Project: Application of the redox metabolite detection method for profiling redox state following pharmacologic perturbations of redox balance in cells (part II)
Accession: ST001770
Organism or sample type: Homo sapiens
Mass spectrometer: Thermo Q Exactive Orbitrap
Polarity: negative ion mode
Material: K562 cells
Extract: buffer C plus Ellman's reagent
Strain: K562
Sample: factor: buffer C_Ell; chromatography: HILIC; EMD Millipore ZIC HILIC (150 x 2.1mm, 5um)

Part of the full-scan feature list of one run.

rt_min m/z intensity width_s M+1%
16.82 91.022 7.5e5 22 -
17.08 143.108 6.3e5 39 -
17.08 115.076 3.5e5 11 -
17.08 94.993 3.2e5 44 -
17.08 89.024 3.0e5 9 -
17.12 128.035 8.5e5 9 -
17.12 121.030 4.5e5 13 -
17.26 250.948 1.3e5 186 -
17.30 328.926 6.4e4 145 -
17.33 143.108 6.0e5 7 -
17.33 73.030 4.9e5 9 -
17.33 121.030 4.9e5 11 -
17.33 166.054 3.9e5 127 -
17.41 335.017 8.0e4 253 16
17.48 91.022 7.9e5 59 -
17.48 143.108 6.4e5 18 -
17.48 94.993 3.2e5 22 -
17.48 180.958 8.9e4 241 -
17.52 135.030 3.0e5 140 -
17.55 140.966 7.9e4 232 -
17.63 121.030 4.9e5 20 -
17.70 89.024 3.1e5 20 -
17.74 96.970 3.6e5 18 -
17.74 154.960 7.5e4 177 -
17.77 128.035 1.0e6 35 -
17.77 115.076 3.6e5 11 -
17.81 143.108 6.2e5 44 -
17.87 306.986 5.9e4 39 -
17.88 394.966 9.8e5 31 -
17.88 89.024 3.0e5 18 4
17.88 172.971 1.2e5 158 -
17.88 396.961 9.1e4 23 16
17.92 94.981 8.0e5 13 -
17.96 96.970 3.1e5 11 -
17.96 395.969 1.4e5 27 -
17.99 222.915 1.9e5 232 -
18.03 128.035 8.7e5 20 -
18.03 121.030 4.7e5 22 -
18.03 115.076 3.7e5 18 -
18.03 94.993 3.5e5 9 -
18.03 239.140 9.1e4 68 16
18.06 111.009 1.3e5 109 -
18.14 100.986 3.3e5 232 -
18.14 122.968 3.1e5 208 -
18.14 90.971 2.4e5 48 -
18.17 194.952 8.7e4 180 -
18.25 73.030 5.6e5 22 -
18.25 115.077 3.4e5 9 -
18.28 94.993 3.7e5 15 -
18.36 128.035 8.7e5 13 -
18.43 94.993 3.8e5 13 -
18.43 156.909 1.3e5 26 -
18.43 365.993 6.1e4 25 21
18.47 100.986 4.3e5 18 -
18.50 128.035 8.9e5 28 -
18.50 94.981 7.7e5 20 -
18.50 121.030 4.3e5 18 -
18.54 224.916 1.6e5 242 -
18.54 144.976 8.2e4 20 -
18.58 328.880 1.4e5 25 -
18.58 264.908 1.1e5 37 -
18.58 262.908 1.1e5 105 -
18.58 246.930 9.8e4 70 -
18.58 304.901 6.9e4 14 -
18.61 91.022 7.9e5 18 2
18.61 370.873 1.1e5 9 -
18.61 436.845 1.0e5 9 -
18.61 394.852 9.0e4 11 -
18.61 372.894 8.9e4 10 -
18.63 344.878 9.4e4 9 -
18.63 434.844 8.8e4 10 -
18.63 311.892 6.3e4 10 -
18.65 120.972 1.8e5 74 -
18.65 376.866 9.4e4 7 -
18.65 397.860 8.7e4 8 -
18.65 291.895 8.5e4 9 -
18.65 364.874 8.5e4 8 -
18.65 396.862 8.0e4 8 -
18.65 409.867 7.3e4 4 -
18.65 439.863 7.1e4 8 -
18.65 564.792 6.1e4 9 -
18.65 386.881 6.0e4 7 -
18.65 417.856 6.0e4 9 -
18.69 89.024 3.6e5 98 -
18.72 144.975 6.6e5 9 -
18.72 129.092 2.0e5 114 -
18.72 950.692 1.7e5 9 -
18.76 80.965 2.2e5 122 -
18.76 983.678 2.0e5 9 -
18.76 185.112 1.4e5 365 -
18.76 249.150 7.3e4 5 -
18.79 73.030 6.3e5 130 -
18.79 82.974 1.3e5 9 -
18.79 212.003 1.1e5 9 -
18.79 134.986 8.3e4 83 -
18.79 286.891 7.6e4 10 -
18.79 438.866 6.8e4 15 -
18.79 220.147 6.1e4 10 -
18.83 228.920 2.8e5 9 -
18.83 87.045 1.8e5 70 -
